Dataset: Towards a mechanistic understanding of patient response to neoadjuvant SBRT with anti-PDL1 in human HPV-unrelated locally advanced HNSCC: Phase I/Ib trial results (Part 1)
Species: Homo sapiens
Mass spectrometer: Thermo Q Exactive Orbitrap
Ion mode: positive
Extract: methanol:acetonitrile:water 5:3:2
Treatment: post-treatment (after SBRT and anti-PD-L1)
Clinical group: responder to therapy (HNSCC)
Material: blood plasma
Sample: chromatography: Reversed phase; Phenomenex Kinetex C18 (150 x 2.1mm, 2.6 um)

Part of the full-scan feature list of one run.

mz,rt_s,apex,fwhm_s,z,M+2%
193.122,14,2.2e4,8,-,-
196.097,14,2.1e4,13,-,-
174.957,14,2.0e4,12,-,-
146.030,14,2.0e4,8,-,-
221.117,14,1.9e4,5,-,-
154.123,14,1.8e4,3,-,-
188.128,15,2.3e4,15,-,-
230.982,15,2.1e4,4,-,-
120.081,15,2.1e4,24,-,-
539.145,15,2.0e4,20,-,-
331.284,15,2.0e4,5,-,-
197.117,15,1.9e4,9,-,-
121.040,15,2.4e4,23,-,-
142.123,15,2.1e4,3,-,-
200.092,15,2.1e4,18,-,-
179.107,16,2.1e4,8,-,-
138.995,16,2.0e4,5,-,-
132.004,16,2.4e4,16,-,-
116.972,16,2.1e4,14,-,-
119.086,16,1.8e4,3,-,-
284.266,17,2.1e4,7,-,-
204.967,17,2.0e4,5,-,-
207.033,18,3.1e4,15,-,-
201.148,18,2.2e4,14,-,-
129.102,18,2.2e4,3,-,-
300.289,18,2.1e4,5,-,-
71.030,18,2.1e4,8,-,-
227.022,18,2.1e4,5,-,-
288.004,18,2.0e4,5,-,-
174.991,18,2.0e4,5,-,-
117.103,18,1.9e4,6,-,-
429.088,18,1.9e4,5,-,-
595.135,18,2.3e4,9,-,-
107.086,18,2.2e4,28,-,-
168.055,18,2.0e4,4,-,-
159.102,18,1.7e4,3,-,-
359.028,19,2.5e4,20,-,-
115.029,19,2.2e4,4,-,-
188.092,19,1.9e4,3,-,-
76.077,19,2.1e4,14,-,-
187.071,20,1.9e4,6,-,-
129.055,20,1.1e5,8,-,-
183.989,20,3.0e4,12,-,-
92.523,20,2.2e4,3,-,-
171.076,20,2.2e4,12,-,-
148.097,20,2.1e4,14,-,-
78.000,20,1.7e4,3,-,-
134.045,21,2.1e4,4,-,-
163.112,21,2.1e4,11,-,-
87.005,22,1.6e4,2,-,-
331.284,22,3.4e4,12,-,-
80.025,22,2.2e4,27,-,-
241.179,22,1.7e4,2,-,-
138.995,23,1.7e4,3,-,-
85.085,23,1.6e4,2,-,-
217.105,24,2.3e4,11,-,-
137.132,24,1.6e4,3,-,-
129.020,24,1.5e4,3,-,-
129.055,25,1.1e5,5,-,-
161.970,25,2.6e4,19,-,-
595.135,25,2.1e4,8,-,-
146.060,25,2.0e4,9,-,-
482.154,26,2.6e4,11,-,-
188.128,26,2.4e4,11,-,-
179.107,26,2.3e4,11,-,-
159.102,26,2.1e4,8,-,-
411.093,26,2.0e4,8,-,-
141.102,26,1.9e4,10,-,-
119.086,26,1.8e4,7,-,-
182.058,26,2.1e4,12,-,-
113.096,27,2.3e4,16,-,-
129.091,27,2.2e4,6,-,-
159.065,27,2.2e4,18,-,-
762.178,27,1.9e4,9,-,-
174.957,27,1.9e4,3,-,-
129.055,27,1.1e5,8,-,-
230.982,27,2.4e4,6,-,-
213.983,27,2.3e4,11,-,-
158.986,27,2.3e4,5,-,-
227.164,27,2.2e4,13,-,-
164.071,27,2.1e4,12,-,-
92.523,27,2.0e4,4,-,-
153.055,27,2.1e4,5,-,-
118.034,27,2.0e4,9,-,-
200.092,27,1.9e4,5,-,-
109.065,28,2.3e4,20,-,-
215.164,28,2.0e4,4,-,-
344.013,28,1.8e4,2,-,-
133.050,28,1.8e4,4,-,-
95.050,28,1.7e4,3,-,-
133.101,28,2.1e4,11,-,-
172.170,29,2.0e4,18,-,-
129.102,29,2.0e4,10,-,-
284.266,29,1.7e4,2,-,-
204.967,30,2.5e4,11,-,-
165.091,30,2.3e4,2,-,-
281.247,30,1.8e4,3,-,-
159.006,30,1.7e4,4,-,-
94.066,31,2.2e4,3,-,-
227.022,31,1.7e4,4,-,-
146.961,31,2.0e4,11,-,-
156.984,33,2.8e5,3,-,-
74.033,33,2.6e5,1,-,-
186.018,33,2.3e5,4,-,-
177.007,33,1.6e5,3,-,-
133.968,33,1.3e5,2,-,-
163.003,33,1.2e5,3,-,-
258.944,33,1.1e5,2,-,-
174.995,33,9.3e4,2,-,-
193.028,33,8.4e4,2,-,-
103.039,33,8.3e4,2,-,-
158.981,33,7.7e4,2,-,-
218.975,33,6.2e4,2,-,-
184.003,33,5.1e4,2,-,-
302.003,33,2.9e5,2,-,-
115.029,33,2.4e5,3,-,-
174.991,33,2.1e5,3,-,-
193.002,33,2.0e5,2,-,-
211.039,33,1.9e5,3,-,-
157.005,33,1.9e5,1,-,-
188.023,33,1.9e5,3,-,-
170.012,33,1.7e5,3,-,-
117.991,33,1.6e5,2,-,-
276.954,33,1.4e5,1,-,-
286.942,33,1.3e5,2,-,-
144.992,33,1.3e5,4,-,-
260.977,33,1.2e5,3,-,-
115.958,33,1.2e5,2,-,-
177.518,33,1.1e5,2,-,-
263.926,33,1.1e5,1,-,-
155.013,33,9.6e4,2,-,-
245.915,33,8.0e4,3,-,-
278.987,33,8.0e4,2,-,-
97.029,33,1.0e5,4,-,-
107.529,33,4.9e4,1,-,-
107.040,34,1.4e5,2,-,-
177.024,34,1.3e5,3,-,-
92.041,34,1.1e5,2,-,-
159.017,34,3.0e5,2,-,-
143.004,34,2.7e5,2,-,-
161.014,34,1.4e5,2,-,-
177.051,34,1.4e5,2,-,-
136.001,34,9.7e4,2,-,-
161.029,34,8.6e4,2,-,-
198.011,34,7.6e4,2,-,-
195.061,34,2.8e5,2,-,-
170.041,34,2.1e5,2,-,-
268.960,34,2.0e5,1,-,-
283.993,34,1.9e5,3,-,-
218.984,34,1.8e5,2,-,-
238.000,34,1.8e5,2,-,-
126.537,34,1.8e5,4,-,-
310.953,34,1.7e5,1,-,-
147.516,34,1.6e5,2,-,-
149.016,34,1.6e5,2,-,-
172.045,34,1.5e5,2,-,-
165.051,34,1.4e5,2,-,-
118.548,34,1.3e5,2,-,-
92.542,34,1.2e5,2,-,-
73.029,34,1.0e5,1,-,-
174.025,34,1.0e5,2,-,-
229.938,34,8.2e4,2,-,-
156.014,35,3.1e5,2,-,-
71.530,35,3.0e5,3,-,-
86.993,35,2.9e5,2,-,-
72.029,35,2.9e5,3,-,-
68.983,35,2.8e5,2,-,-
168.010,35,2.7e5,2,-,-
291.976,35,2.5e5,1,-,-
177.996,35,2.3e5,2,-,-
353.947,35,2.2e5,1,-,-
80.035,35,1.7e5,3,-,-
96.535,35,1.7e5,3,-,-
65.012,35,1.7e5,1,-,-
159.024,35,1.5e5,2,-,-
196.973,35,1.4e5,2,-,-
75.033,35,1.2e5,1,-,-
218.948,35,1.2e5,2,-,-
106.038,35,8.9e4,2,-,-
396.885,35,2.1e5,2,-,-
106.029,35,3.1e5,2,-,-
109.042,35,3.1e5,2,-,-
111.537,35,3.0e5,2,-,-
104.532,35,2.9e5,2,-,-
674.850,35,2.9e5,1,-,-
411.093,35,2.8e5,4,-,-
231.065,35,2.7e5,2,-,-
309.130,35,2.5e5,8,-,-
427.067,35,2.4e5,4,-,-
332.948,35,2.4e5,2,-,-
224.927,35,2.3e5,2,-,-
213.018,35,2.3e5,2,-,-
88.526,35,2.2e5,2,-,-
67.511,35,2.0e5,2,-,-
143.011,35,2.0e5,2,-,-
157.028,35,1.9e5,2,-,-
103.532,35,1.9e5,2,-,-
80.989,35,1.8e5,1,-,-
113.529,35,1.8e5,2,-,-
134.012,35,1.6e5,2,-,-
437.911,35,1.5e5,1,-,-
79.517,35,1.5e5,2,-,-
326.931,35,1.4e5,2,-,-
126.983,35,1.4e5,2,-,-
389.021,35,1.3e5,1,-,-
88.953,35,1.1e5,2,-,-
195.099,35,1.0e5,3,-,-
774.789,36,2.9e5,1,-,-
180.044,36,2.7e5,2,-,-
101.528,36,2.5e5,2,-,-
842.775,36,2.4e5,1,-,-
894.789,36,2.2e5,1,-,-
209.948,36,1.2e5,1,-,-
728.793,36,3.1e5,2,-,-
649.123,36,3.1e5,3,1,40
476.906,36,2.5e5,2,-,-
544.893,36,1.9e5,2,-,-
442.868,36,1.7e5,1,-,-
612.881,36,1.7e5,1,-,-
336.843,36,1.5e5,1,-,-
317.115,36,9.2e4,3,-,-
155.079,36,2.7e5,5,-,-
185.042,36,2.5e5,4,-,-
559.131,36,2.5e5,6,1,-
313.035,36,2.4e5,3,-,-
974.812,37,2.7e5,2,-,-
778.836,37,2.4e5,1,-,-
337.075,37,1.8e5,5,-,-
812.830,37,1.8e5,1,-,-
964.779,37,1.7e5,1,-,-
633.149,37,1.6e5,6,-,-
245.048,37,1.3e5,1,-,-
336.015,37,1.2e5,2,-,-
257.078,37,1.2e5,4,-,-
188.176,37,1.0e5,1,-,-
474.940,37,1.0e5,2,-,-
353.048,37,9.7e4,4,-,-
896.792,37,3.0e5,1,-,-
207.050,37,3.0e5,3,-,-
862.798,37,3.0e5,1,-,-
810.784,37,2.9e5,1,-,-
658.836,37,2.8e5,2,-,-
710.849,37,2.8e5,2,-,-
742.797,37,2.7e5,1,-,-
904.778,37,2.2e5,1,1,-
301.141,37,2.2e5,6,-,-
79.990,37,2.2e5,3,-,-
216.014,37,2.1e5,3,-,-
197.101,37,2.0e5,2,-,-
630.784,37,1.9e5,1,-,-
616.855,37,1.9e5,1,-,-
902.733,37,1.9e5,1,-,-
343.025,37,1.9e5,2,-,-
193.035,37,1.7e5,3,-,-
548.821,37,1.7e5,2,-,-
329.009,37,1.2e5,2,-,-
766.759,37,2.7e5,2,-,-
412.845,37,2.5e5,1,-,-
698.771,37,2.4e5,1,-,-
485.112,37,2.3e5,6,-,-
834.746,37,2.3e5,2,-,-
494.809,37,2.1e5,1,-,-
616.809,37,1.9e5,1,-,-
752.784,37,1.8e5,1,-,-
166.951,37,1.1e5,2,-,-
490.913,37,8.2e4,1,-,-
624.844,38,2.6e5,2,-,-
285.988,38,2.1e5,1,-,-
84.912,38,1.5e5,3,-,-
165.988,38,2.8e5,2,-,-
222.988,38,2.3e5,2,-,-
163.109,38,3.1e5,1,-,-
180.987,38,2.8e5,1,-,-
148.935,38,2.6e5,2,-,-
116.993,38,2.4e5,1,-,-
139.531,38,2.0e5,1,-,-
192.998,38,1.8e5,2,-,-
176.029,38,1.7e5,2,-,-
308.954,38,1.4e5,1,-,-
284.994,38,1.3e5,5,-,-
116.891,38,8.5e4,1,-,-
306.976,38,8.2e4,2,-,-
175.058,39,3.1e5,1,-,-
276.985,39,3.0e5,2,-,-
499.033,39,2.9e5,2,-,-
336.940,39,2.5e5,2,-,-
168.063,39,2.3e5,2,-,-
154.880,39,2.3e5,3,-,-
441.074,39,2.1e5,2,-,-
272.794,39,2.1e5,2,-,-
254.823,39,2.0e5,3,-,-
214.058,39,1.9e5,4,-,-
170.854,39,1.6e5,3,-,-
156.877,39,1.4e5,3,-,-
131.081,39,1.2e5,3,-,-
143.050,39,1.1e5,2,-,-
298.100,39,1.7e5,2,-,-
143.081,39,2.6e5,3,-,-
298.052,39,2.5e5,5,-,-
235.079,39,2.5e5,1,-,-
145.097,39,2.3e5,2,-,-
142.047,39,2.2e5,2,-,-
201.030,39,1.9e5,1,-,-
80.050,39,1.8e5,2,-,-
112.051,39,1.3e5,3,-,-
112.076,39,1.3e5,10,-,-
306.049,39,1.1e5,3,-,-
227.125,39,1.1e5,3,-,-
263.013,39,3.1e5,4,-,-
124.039,39,3.0e5,2,-,-
154.047,39,2.5e5,2,-,-
224.128,39,2.4e5,1,-,-
113.035,39,2.1e5,3,-,-
174.014,39,1.6e5,1,-,-
174.112,39,1.3e5,2,-,-
370.073,39,1.0e5,4,-,-
210.050,40,2.9e5,2,-,-
149.060,40,2.3e5,1,-,-
154.990,40,2.3e5,2,-,-
69.071,40,2.3e5,1,-,-
334.978,40,1.9e5,2,-,-
182.985,40,1.5e5,2,-,-
231.074,40,1.5e5,2,-,-
115.039,40,1.5e5,69,-,-
299.001,40,1.5e5,2,-,-
257.949,40,1.3e5,2,-,-
246.090,40,1.2e5,3,-,-
171.062,40,1.0e5,4,-,-
199.990,40,2.6e5,3,-,-
193.982,40,2.4e5,2,-,-
178.134,40,2.2e5,2,-,-
97.534,40,2.2e5,1,-,-
167.056,40,2.1e5,3,-,-
332.958,40,2.0e5,3,-,-
582.207,40,1.9e5,3,-,-
256.820,40,1.9e5,3,-,-
158.003,40,1.8e5,3,-,-
180.086,40,1.7e5,4,-,-
340.986,40,1.6e5,2,-,-
111.537,40,1.5e5,2,-,-
158.012,40,1.4e5,2,-,-
215.964,40,1.1e5,2,-,-
101.060,40,7.4e4,67,-,-
222.888,40,2.9e5,2,-,-
140.903,40,2.7e5,2,-,-
381.004,40,2.5e5,2,-,-
338.985,40,2.1e5,2,-,-
380.969,40,2.0e5,1,-,-
157.061,40,1.7e5,5,-,-
279.056,40,1.4e5,2,-,-
396.978,40,1.4e5,2,-,-
216.881,40,1.2e5,1,-,-
224.885,40,1.2e5,1,-,-
182.902,40,8.5e4,2,-,-
274.839,40,8.5e4,1,-,-
374.996,40,7.4e4,2,-,-
359.022,41,2.5e5,2,-,-
196.878,41,2.2e5,2,-,-
174.896,41,1.8e5,2,-,-
200.906,41,1.7e5,2,-,-
258.865,41,1.5e5,1,-,-
199.046,41,1.3e5,3,-,-
326.950,41,8.6e4,2,-,-
227.064,41,2.1e5,4,-,-
84.056,41,2.1e5,61,-,-
124.938,41,2.0e5,2,-,-
183.974,41,1.7e5,3,-,-
163.060,41,1.3e5,6,-,-
84.058,41,1.3e5,6,-,-
284.888,41,1.1e5,2,-,-
656.225,41,1.0e5,3,-,-
240.180,41,8.9e4,3,-,-
124.087,41,8.0e4,3,-,-
398.839,41,7.5e4,2,-,-
427.095,41,4.7e4,2,-,-
181.072,41,2.8e5,6,-,-
240.925,41,2.2e5,3,-,-
156.984,41,1.6e5,7,-,-
382.865,41,1.2e5,2,-,-
508.188,41,1.1e5,5,-,-
198.010,41,7.3e4,6,-,-
584.204,41,4.6e4,4,-,-
213.084,41,4.5e4,2,-,-
218.984,42,2.1e5,5,-,-
256.899,42,6.4e4,2,-,-
212.043,42,5.6e4,3,-,-
115.051,42,4.6e4,61,-,-
261.037,42,1.5e5,2,-,-
434.169,42,6.0e4,7,-,-
203.006,42,4.2e4,2,-,-
345.962,42,4.1e4,3,-,-
195.102,42,3.7e4,17,-,-
171.149,43,2.2e5,40,-,-
165.031,43,1.8e5,68,-,-
201.984,43,1.8e5,5,-,-
97.077,43,1.7e5,9,-,-
81.018,43,1.0e5,9,-,-
206.122,43,9.9e4,5,-,-
267.012,43,8.0e4,3,-,-
116.011,43,6.5e4,4,-,-
